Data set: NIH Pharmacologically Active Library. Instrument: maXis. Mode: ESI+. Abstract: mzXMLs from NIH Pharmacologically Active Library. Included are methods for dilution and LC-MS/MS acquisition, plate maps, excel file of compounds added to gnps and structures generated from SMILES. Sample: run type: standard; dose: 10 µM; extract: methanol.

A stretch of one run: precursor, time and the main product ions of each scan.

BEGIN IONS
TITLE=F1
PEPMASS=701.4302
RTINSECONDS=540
108.077 186
123.102 190
144.011 182
158.961 601
190.119 178
197.982 199
217.927 161
226.949 999
227.956 182
257.232 216
283.045 190
285.015 195
294.940 190
300.076 190
306.213 186
327.042 203
349.352 186
352.286 199
358.326 182
362.930 182
430.905 178
440.204 178
537.385 241
554.381 178
569.535 250
589.355 203
644.365 275
645.368 580
646.380 233
664.343 271
670.947 186
687.337 212
697.629 199
697.792 237
698.644 190
699.485 262
END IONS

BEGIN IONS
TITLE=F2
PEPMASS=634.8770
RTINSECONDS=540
59.058 203
90.977 286
90.998 265
98.984 239
101.064 182
109.104 208
113.115 234
129.986 177
137.132 208
158.962 687
158.991 224
184.892 203
200.116 250
226.949 999
254.132 239
282.288 250
284.255 182
291.237 177
294.936 229
311.302 224
361.188 219
362.293 193
368.238 193
409.144 453
415.286 229
479.082 203
515.353 177
549.620 177
551.342 276
591.435 245
592.374 255
594.469 208
604.419 219
616.527 198
631.403 229
632.933 245
END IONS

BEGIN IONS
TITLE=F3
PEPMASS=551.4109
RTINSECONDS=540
92.874 792
108.079 886
122.099 961
129.984 848
156.074 848
162.941 697
170.088 980
174.123 716
195.116 716
213.158 924
223.069 867
240.107 924
242.112 659
243.120 980
259.154 678
262.874 792
293.906 716
312.240 773
331.285 735
340.363 659
361.316 829
367.227 716
369.211 678
404.179 980
422.238 754
433.399 792
465.243 867
480.355 754
494.358 810
511.399 659
513.428 905
513.872 754
515.371 659
549.252 716
549.354 999
549.373 810
END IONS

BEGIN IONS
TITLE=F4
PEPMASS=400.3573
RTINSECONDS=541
91.915 100
92.051 125
114.093 131
119.087 119
132.100 103
136.118 115
148.119 137
150.031 115
158.971 194
175.016 134
175.093 172
187.126 122
215.179 162
216.103 109
216.141 137
229.108 162
231.164 137
244.173 112
258.197 147
328.256 103
329.122 181
333.709 197
340.353 109
354.325 106
360.250 134
380.356 115
381.358 112
384.327 262
385.334 259
386.326 409
391.354 112
394.719 128
396.196 200
397.405 140
398.298 128
400.353 999
END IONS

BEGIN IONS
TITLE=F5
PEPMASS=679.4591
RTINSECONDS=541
145.092 136
147.062 130
162.114 123
163.147 120
164.040 123
198.082 126
225.044 191
238.909 149
241.098 143
252.874 172
255.934 126
321.191 204
359.020 120
392.283 136
399.368 120
421.237 123
439.197 191
455.213 126
467.301 198
474.991 165
479.548 143
493.274 133
512.434 126
525.706 136
551.337 214
568.310 208
577.443 156
616.003 140
623.410 123
640.965 146
652.699 130
663.595 165
676.470 130
677.464 289
677.806 165
679.460 999
END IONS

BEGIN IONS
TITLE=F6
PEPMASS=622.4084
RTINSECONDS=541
109.952 554
122.098 699
133.084 418
178.935 509
209.123 500
216.926 481
226.959 736
240.986 372
242.956 799
259.147 445
281.122 545
311.289 818
313.187 418
327.150 400
340.367 382
387.164 382
398.183 391
401.941 418
410.153 418
411.154 391
412.146 563
455.218 699
511.430 372
538.405 382
553.411 400
556.370 518
575.154 445
578.344 799
579.333 527
580.348 699
580.388 418
619.079 418
619.312 372
620.387 409
620.725 382
622.414 999
END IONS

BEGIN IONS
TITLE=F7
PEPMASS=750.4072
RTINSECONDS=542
145.978 68
175.114 86
222.956 73
252.064 74
255.126 102
269.097 84
272.953 78
387.196 84
402.181 69
439.282 79
447.319 71
457.245 86
490.167 74
508.315 86
537.401 71
561.352 74
575.359 78
591.832 69
631.442 78
653.320 101
657.895 81
671.009 81
679.309 79
679.465 92
693.333 231
693.356 135
694.342 130
696.309 114
696.348 92
709.381 999
710.378 243
711.373 816
712.377 223
746.824 74
747.229 83
748.769 71
END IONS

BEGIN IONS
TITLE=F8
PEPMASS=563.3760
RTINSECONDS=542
123.060 106
158.965 363
219.024 122
226.949 257
233.090 122
236.120 135
261.939 106
282.272 119
305.173 166
307.112 144
311.161 100
312.184 122
325.216 144
326.330 141
337.110 113
378.828 113
383.261 141
385.415 106
387.406 157
412.476 103
420.429 153
479.095 125
483.347 125
499.353 128
508.907 106
514.296 110
519.264 132
521.376 182
523.402 135
525.396 132
546.377 204
560.428 113
560.532 166
561.369 185
561.415 288
563.378 999
END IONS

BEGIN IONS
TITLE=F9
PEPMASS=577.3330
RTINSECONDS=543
64.943 185
122.096 389
133.102 226
149.140 208
158.959 212
168.937 402
170.933 167
186.946 335
188.952 167
196.938 244
198.985 253
222.946 344
235.793 163
237.149 230
240.956 999
241.956 176
242.956 583
261.163 172
277.211 203
315.823 172
326.376 212
392.216 199
409.146 845
410.157 176
411.143 172
437.831 167
470.318 194
537.410 203
539.444 163
555.404 185
558.484 244
575.321 208
575.378 312
575.427 185
575.459 230
575.507 167
END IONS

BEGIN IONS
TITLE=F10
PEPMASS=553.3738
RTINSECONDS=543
109.102 256
122.102 335
124.939 274
191.984 231
214.118 268
225.998 231
270.280 244
273.229 323
298.179 469
299.342 225
302.214 274
311.674 256
314.184 268
344.233 256
387.203 225
401.283 225
413.883 335
420.743 256
448.250 286
457.355 329
490.704 292
495.340 323
511.344 256
511.385 231
512.385 225
513.399 250
514.305 231
528.265 256
537.278 274
550.259 268
550.615 451
551.350 999
551.384 530
551.457 384
551.634 457
551.806 256
END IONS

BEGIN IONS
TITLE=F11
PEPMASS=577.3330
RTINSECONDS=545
86.113 216
97.104 179
129.986 190
135.082 157
158.964 172
168.940 531
173.016 165
174.125 198
186.952 190
196.945 348
208.792 223
222.951 249
224.161 154
240.958 999
241.150 161
241.967 359
242.956 951
307.196 212
312.046 183
319.666 161
337.125 172
356.219 190
402.851 157
409.142 637
410.156 256
411.142 490
413.143 150
424.076 161
473.335 165
533.286 168
534.380 212
535.434 161
537.401 183
575.379 234
575.827 187
577.338 384
END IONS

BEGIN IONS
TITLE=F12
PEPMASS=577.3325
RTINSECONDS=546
118.071 87
135.923 96
148.982 81
152.951 79
160.965 83
162.966 81
165.090 81
165.863 83
168.938 115
170.929 81
214.954 83
222.942 87
224.960 103
240.957 999
241.964 158
242.957 222
243.953 88
282.301 85
291.960 79
361.698 92
382.801 92
409.151 269
410.156 83
411.146 500
412.144 113
435.444 81
451.276 81
537.414 190
539.411 81
558.545 98
574.393 92
575.343 150
575.356 105
575.371 83
575.422 92
577.327 150
END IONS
